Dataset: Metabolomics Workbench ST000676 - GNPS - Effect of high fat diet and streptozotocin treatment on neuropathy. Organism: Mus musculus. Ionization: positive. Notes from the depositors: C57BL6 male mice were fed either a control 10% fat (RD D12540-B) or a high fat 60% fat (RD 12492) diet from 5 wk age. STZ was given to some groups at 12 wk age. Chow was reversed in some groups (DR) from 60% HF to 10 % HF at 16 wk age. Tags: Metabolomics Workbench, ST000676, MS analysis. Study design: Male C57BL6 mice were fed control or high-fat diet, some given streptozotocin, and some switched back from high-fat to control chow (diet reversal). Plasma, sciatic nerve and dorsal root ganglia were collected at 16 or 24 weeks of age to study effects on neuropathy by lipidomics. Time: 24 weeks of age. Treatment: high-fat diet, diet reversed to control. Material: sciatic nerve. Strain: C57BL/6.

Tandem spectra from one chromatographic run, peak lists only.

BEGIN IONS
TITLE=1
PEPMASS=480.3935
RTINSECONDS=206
88.113 805
89.116 349
167.991 144
197.138 150
270.314 176
308.326 125
339.295 154
420.219 98
445.368 75
462.246 294
463.342 295
463.388 102
463.412 128
480.398 999
END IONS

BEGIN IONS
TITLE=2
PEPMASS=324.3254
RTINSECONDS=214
100.076 17
149.021 204
205.087 70
223.103 28
242.247 32
264.266 16
279.101 26
279.157 182
282.178 14
289.201 15
289.271 22
306.278 15
307.266 32
324.327 999
END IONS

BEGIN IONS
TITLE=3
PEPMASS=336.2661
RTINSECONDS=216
59.064 30
67.059 16
81.078 17
149.025 23
318.311 34
319.192 51
319.282 34
319.306 52
336.269 999
END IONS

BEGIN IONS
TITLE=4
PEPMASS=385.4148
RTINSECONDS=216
88.113 999
298.312 151
367.322 23
367.371 24
368.365 60
385.414 515
END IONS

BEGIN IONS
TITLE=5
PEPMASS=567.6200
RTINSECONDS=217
270.313 999
284.292 92
284.321 20
298.311 549
567.615 280
END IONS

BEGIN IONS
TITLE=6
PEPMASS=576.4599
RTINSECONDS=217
149.022 39
205.084 29
279.156 48
298.311 999
298.349 152
576.467 121
END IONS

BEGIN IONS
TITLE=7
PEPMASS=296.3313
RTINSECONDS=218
83.087 18
121.027 27
149.023 859
205.086 170
279.159 189
296.332 999
END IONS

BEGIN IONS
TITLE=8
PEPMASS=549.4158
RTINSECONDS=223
89.061 31
133.089 40
177.112 46
204.980 44
270.313 153
271.318 150
317.108 102
406.246 35
414.761 53
489.242 217
489.268 68
532.428 60
540.898 278
549.414 999
END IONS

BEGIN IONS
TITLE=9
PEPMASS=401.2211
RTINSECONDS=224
88.112 29
128.957 18
173.127 20
175.111 18
225.165 14
255.205 12
289.094 157
312.296 17
338.335 21
345.160 250
365.325 68
383.326 63
383.355 26
401.225 999
END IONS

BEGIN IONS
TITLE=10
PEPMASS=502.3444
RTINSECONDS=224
267.224 21
292.195 27
313.271 87
345.159 229
359.206 24
382.271 37
401.228 999
401.354 25
457.286 946
467.362 70
467.381 20
485.349 35
485.378 35
502.345 915
END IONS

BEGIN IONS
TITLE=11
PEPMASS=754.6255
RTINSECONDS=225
296.340 9
297.322 10
298.305 32
298.345 410
401.223 66
457.291 88
458.294 20
459.280 9
754.621 999
END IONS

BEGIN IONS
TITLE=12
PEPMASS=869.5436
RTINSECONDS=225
413.265 194
479.266 999
869.545 661
END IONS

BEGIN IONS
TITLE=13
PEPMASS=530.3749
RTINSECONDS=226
58.067 17
74.098 77
140.142 54
317.117 32
417.280 28
417.865 18
453.352 23
473.919 92
474.418 31
489.249 56
495.412 24
513.377 16
513.416 16
530.377 999
END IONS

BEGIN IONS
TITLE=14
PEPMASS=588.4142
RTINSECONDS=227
132.139 321
149.018 29
279.147 28
309.282 63
310.306 29
310.348 275
315.186 50
441.350 35
483.382 25
529.336 77
530.367 23
551.629 24
571.388 24
588.416 999
END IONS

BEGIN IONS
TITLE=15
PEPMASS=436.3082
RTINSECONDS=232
59.064 68
71.088 60
113.131 75
149.023 971
167.033 235
261.042 167
261.147 91
278.213 119
279.159 172
377.118 149
391.284 999
419.323 117
419.365 58
419.389 117
END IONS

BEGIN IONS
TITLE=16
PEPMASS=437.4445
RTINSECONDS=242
58.068 20
140.142 61
149.026 22
150.028 13
217.052 30
261.044 47
284.331 37
285.326 13
324.327 131
366.343 16
377.128 125
377.353 12
392.293 41
437.446 999
END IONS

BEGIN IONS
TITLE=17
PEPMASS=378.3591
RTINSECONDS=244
59.062 240
83.084 44
88.022 30
100.111 204
160.987 31
254.286 353
256.959 39
257.959 156
284.330 999
284.351 41
295.188 42
325.225 58
361.309 46
361.334 138
END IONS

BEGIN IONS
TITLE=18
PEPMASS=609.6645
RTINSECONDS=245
284.331 999
285.333 28
326.339 401
609.665 336
END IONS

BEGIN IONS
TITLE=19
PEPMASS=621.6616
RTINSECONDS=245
284.331 999
338.341 555
621.666 322
END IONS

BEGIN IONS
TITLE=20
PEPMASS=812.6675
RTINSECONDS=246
284.331 598
627.526 24
812.667 999
END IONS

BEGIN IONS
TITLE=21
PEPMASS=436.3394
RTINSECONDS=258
113.135 19
149.023 353
167.034 53
261.042 31
261.147 39
279.161 77
284.333 18
376.283 41
377.130 76
388.359 22
391.285 450
419.324 52
419.344 23
436.345 999
END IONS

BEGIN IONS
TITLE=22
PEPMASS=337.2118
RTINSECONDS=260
59.063 999
319.301 20
337.212 660
END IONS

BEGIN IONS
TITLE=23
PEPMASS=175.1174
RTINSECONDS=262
60.058 114
70.067 560
71.054 16
72.083 19
116.071 166
130.099 110
141.062 25
157.110 12
158.093 114
175.119 999
END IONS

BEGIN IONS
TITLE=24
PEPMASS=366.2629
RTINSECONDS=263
88.113 999
110.060 39
279.095 24
296.330 53
324.328 26
338.345 30
348.327 140
366.263 300
END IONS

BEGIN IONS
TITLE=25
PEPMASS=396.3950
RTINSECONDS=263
59.063 175
254.282 81
295.199 60
320.347 25
326.354 38
336.331 26
336.375 26
338.341 644
340.329 26
354.340 79
378.378 64
378.400 41
379.359 61
396.392 999
END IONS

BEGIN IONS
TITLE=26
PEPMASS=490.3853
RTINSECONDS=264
83.089 24
100.112 302
378.132 35
432.267 55
434.274 28
473.268 39
473.320 325
490.379 999
END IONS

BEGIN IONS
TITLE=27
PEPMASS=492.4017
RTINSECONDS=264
60.084 19
88.114 28
102.128 813
284.329 19
307.113 20
334.310 20
363.173 51
399.059 21
419.235 40
451.344 40
475.290 41
475.314 34
492.409 999
END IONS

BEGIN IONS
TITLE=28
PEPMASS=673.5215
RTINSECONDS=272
125.001 14
184.075 310
270.321 52
283.233 12
336.116 13
336.134 22
336.321 107
336.342 9
656.502 19
673.532 999
END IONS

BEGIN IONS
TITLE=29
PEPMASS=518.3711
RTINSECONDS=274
249.069 48
305.134 90
361.195 447
417.256 415
473.317 882
518.375 999
END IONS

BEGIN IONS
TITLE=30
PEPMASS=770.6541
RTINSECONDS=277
296.329 21
297.334 32
298.347 402
361.194 57
417.256 80
418.258 15
473.320 203
474.321 81
475.323 83
490.341 13
491.351 22
492.351 22
768.198 9
770.656 999
END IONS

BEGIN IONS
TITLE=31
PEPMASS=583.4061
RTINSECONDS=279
59.058 27
111.091 599
270.304 16
270.324 62
271.317 209
272.320 85
473.331 21
583.400 999
END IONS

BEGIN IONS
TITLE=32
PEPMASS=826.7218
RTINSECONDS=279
354.375 162
354.409 999
391.280 69
419.310 67
826.717 824
END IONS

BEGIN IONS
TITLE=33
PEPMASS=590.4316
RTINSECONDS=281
118.123 96
149.023 649
205.085 501
279.094 23
279.157 847
279.186 26
291.235 39
312.327 99
312.352 103
377.189 18
502.389 31
573.394 75
573.403 59
590.431 999
END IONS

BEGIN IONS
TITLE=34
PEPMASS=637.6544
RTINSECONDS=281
312.322 128
326.280 53
326.340 999
326.386 38
352.245 30
453.120 35
509.171 51
509.195 46
565.223 27
565.255 61
620.488 98
620.504 45
621.310 609
637.660 291
END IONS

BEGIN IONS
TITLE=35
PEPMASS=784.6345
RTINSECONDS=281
361.190 185
417.255 317
473.318 999
784.639 666
END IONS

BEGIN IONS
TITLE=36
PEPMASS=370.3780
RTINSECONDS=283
59.063 441
282.315 134
296.328 18
298.298 29
312.329 197
317.242 15
317.312 15
335.325 25
335.340 12
352.356 52
352.394 96
353.229 12
353.343 140
370.376 999
END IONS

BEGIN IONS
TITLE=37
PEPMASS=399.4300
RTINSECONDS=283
88.113 999
173.096 71
175.015 92
199.082 84
256.969 77
282.313 70
299.162 117
317.117 74
338.976 104
341.364 149
381.397 68
382.355 245
382.380 185
399.433 442
END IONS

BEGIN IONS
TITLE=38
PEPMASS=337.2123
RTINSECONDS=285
57.074 24
59.063 999
71.086 23
81.073 38
95.088 22
109.103 40
123.123 29
279.091 52
319.345 22
337.215 512
END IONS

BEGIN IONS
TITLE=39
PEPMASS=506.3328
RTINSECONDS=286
88.113 847
116.143 37
265.056 77
321.119 156
377.181 323
377.204 148
433.248 318
433.297 36
448.433 24
488.375 38
489.315 999
489.359 25
506.327 486
END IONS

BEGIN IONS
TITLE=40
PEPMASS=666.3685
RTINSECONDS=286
270.321 11
271.212 27
284.329 12
326.340 13
371.307 13
388.319 37
453.113 20
509.178 47
534.434 16
551.506 25
565.246 50
621.311 512
648.392 12
666.368 999
END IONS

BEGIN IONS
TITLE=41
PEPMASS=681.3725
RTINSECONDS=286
59.063 34
223.047 22
453.131 27
495.272 35
496.270 40
509.180 133
552.346 41
565.249 147
608.393 114
621.310 999
621.416 24
663.474 37
664.458 294
681.373 976
END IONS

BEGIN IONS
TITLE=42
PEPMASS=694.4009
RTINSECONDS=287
74.098 41
301.143 22
415.265 36
579.530 999
677.484 30
694.401 500
END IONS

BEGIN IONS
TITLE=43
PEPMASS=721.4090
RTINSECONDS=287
59.065 44
101.109 183
184.068 51
303.143 57
313.140 136
331.160 48
442.301 474
443.304 255
605.555 49
606.539 249
659.299 68
661.346 51
704.515 53
721.418 999
END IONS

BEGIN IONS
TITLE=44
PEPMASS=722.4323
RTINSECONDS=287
89.062 10
101.108 12
102.127 126
296.329 10
332.290 11
509.193 13
549.394 23
607.551 12
621.297 80
621.333 22
621.356 11
705.460 26
705.497 12
722.430 999
END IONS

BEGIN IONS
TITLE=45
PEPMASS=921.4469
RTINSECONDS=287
301.139 179
643.293 999
921.441 578
END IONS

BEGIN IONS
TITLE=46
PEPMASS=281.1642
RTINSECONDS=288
121.028 42
122.031 24
123.033 35
149.022 566
150.026 787
151.028 999
205.087 26
206.091 63
207.092 194
281.164 262
END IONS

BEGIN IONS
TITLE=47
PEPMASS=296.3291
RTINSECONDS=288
121.028 33
149.023 999
205.085 206
279.159 191
296.331 258
END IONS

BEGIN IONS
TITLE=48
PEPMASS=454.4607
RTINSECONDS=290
301.137 38
353.360 34
413.267 999
437.438 459
454.462 172
END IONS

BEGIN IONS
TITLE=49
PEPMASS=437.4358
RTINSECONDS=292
88.111 135
95.087 82
123.121 112
149.025 364
150.025 161
160.994 107
217.050 267
261.041 492
276.174 133
279.054 84
377.125 999
381.286 181
392.294 303
420.322 747
END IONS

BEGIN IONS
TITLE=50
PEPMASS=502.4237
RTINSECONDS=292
121.030 169
201.125 145
338.343 613
359.206 356
442.365 180
456.393 219
467.376 256
484.414 602
484.432 150
485.269 151
485.323 145
485.347 565
485.431 151
502.420 999
END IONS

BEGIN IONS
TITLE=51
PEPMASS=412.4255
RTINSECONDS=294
59.063 136
221.235 21
284.296 103
296.326 27
324.312 27
338.372 60
354.374 253
359.367 24
377.379 31
380.351 37
394.393 49
394.435 49
395.390 235
412.431 999
END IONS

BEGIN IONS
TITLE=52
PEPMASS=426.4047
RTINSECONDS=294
83.088 111
88.111 155
282.304 79
282.322 100
326.377 116
326.399 68
338.346 109
368.348 108
391.360 99
408.399 127
408.454 999
409.360 209
409.406 298
426.400 759
END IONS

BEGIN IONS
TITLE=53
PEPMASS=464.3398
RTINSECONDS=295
74.098 999
149.022 288
255.293 90
256.297 90
406.364 113
406.391 151
419.302 191
423.357 115
423.381 384
446.399 158
447.141 118
447.323 237
447.391 387
447.414 626
END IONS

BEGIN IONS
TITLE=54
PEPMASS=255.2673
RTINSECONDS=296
55.059 420
59.061 373
59.066 373
69.075 403
83.087 295
85.041 298
95.084 473
97.100 877
97.105 159
126.095 363
135.115 376
219.083 924
238.152 998
238.178 999
END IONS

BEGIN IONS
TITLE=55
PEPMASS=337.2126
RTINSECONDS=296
57.073 41
59.063 999
71.087 48
81.071 63
83.084 29
95.089 64
109.101 56
111.118 32
123.115 28
137.131 28
267.263 82
279.093 38
319.336 65
337.213 626
END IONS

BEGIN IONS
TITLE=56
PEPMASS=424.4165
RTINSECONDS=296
59.064 212
99.047 368
239.147 559
282.316 270
284.293 620
298.310 747
326.347 460
350.342 226
366.363 487
366.386 205
406.275 216
406.364 243
406.403 999
407.382 502
END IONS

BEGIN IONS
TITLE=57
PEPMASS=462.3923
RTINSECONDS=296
71.065 39
151.114 22
254.285 456
268.297 18
277.127 33
296.289 40
296.307 60
324.990 26
341.012 58
429.098 44
444.272 23
444.387 852
445.119 105
462.394 999
END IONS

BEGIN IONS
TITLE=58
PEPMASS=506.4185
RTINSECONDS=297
88.113 182
265.088 32
319.143 54
320.153 41
321.153 42
375.207 44
376.212 171
377.216 384
432.273 90
433.273 240
433.302 23
488.333 46
489.342 999
506.425 245
END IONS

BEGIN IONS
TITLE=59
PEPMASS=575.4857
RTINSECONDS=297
88.113 999
89.115 215
149.024 70
205.086 77
206.089 46
279.160 148
280.164 114
292.199 30
296.332 36
431.274 30
515.352 130
558.462 836
END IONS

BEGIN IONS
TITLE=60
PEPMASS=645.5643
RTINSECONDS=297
59.061 9
88.113 65
296.332 7
367.233 29
367.403 15
367.424 22
558.455 36
585.298 296
628.411 95
628.445 125
645.568 999
END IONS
